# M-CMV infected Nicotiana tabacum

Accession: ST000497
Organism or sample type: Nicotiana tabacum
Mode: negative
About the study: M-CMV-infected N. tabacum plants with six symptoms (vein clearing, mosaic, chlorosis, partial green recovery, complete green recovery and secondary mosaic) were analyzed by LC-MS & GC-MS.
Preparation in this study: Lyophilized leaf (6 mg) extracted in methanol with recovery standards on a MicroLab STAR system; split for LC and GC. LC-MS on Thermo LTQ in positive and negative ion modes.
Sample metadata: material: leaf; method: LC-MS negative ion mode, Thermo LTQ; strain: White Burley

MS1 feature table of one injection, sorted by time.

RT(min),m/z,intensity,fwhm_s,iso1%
1.80,262.3,1.5e3,2,-
1.80,370.1,8.6e2,2,-
1.80,246.3,8.4e2,6,-
1.80,414.6,8.2e2,5,-
1.81,317.2,2.0e3,3,-
1.81,258.2,1.8e3,4,-
1.81,259.1,9.8e2,3,-
1.81,361.2,9.2e2,3,31
1.81,316.5,9.0e2,11,-
1.81,291.2,8.0e2,3,-
1.81,389.4,7.5e2,3,-
1.82,287.1,1.0e3,2,-
1.82,304.2,7.6e2,2,-
1.83,347.2,7.1e2,10,-
1.84,429.2,8.7e2,2,-
1.84,417.0,6.9e2,6,-
1.85,387.2,6.8e2,5,-
1.86,489.2,8.8e2,4,-
1.86,576.3,7.2e2,2,-
1.87,381.2,1.3e3,2,-
1.88,178.2,2.0e3,3,-
1.88,354.3,8.0e2,5,-
1.88,156.1,7.6e2,8,-
1.88,504.2,5.6e3,2,32
1.88,284.8,3.8e3,1,-
1.88,155.0,3.0e3,3,-
1.88,311.2,2.2e3,2,25
1.88,329.1,8.7e2,5,-
1.88,421.1,7.0e2,4,-
1.88,361.2,7.0e2,3,-
1.89,345.2,2.0e3,3,38
1.89,304.0,8.5e2,4,-
1.89,748.9,7.7e2,2,-
1.89,303.0,7.0e2,3,-
1.90,405.3,1.3e3,2,-
1.91,433.2,2.2e3,3,-
1.91,403.1,2.1e3,2,-
1.91,509.2,1.9e3,3,-
1.92,254.5,4.4e3,27,-
1.92,230.1,3.6e3,2,-
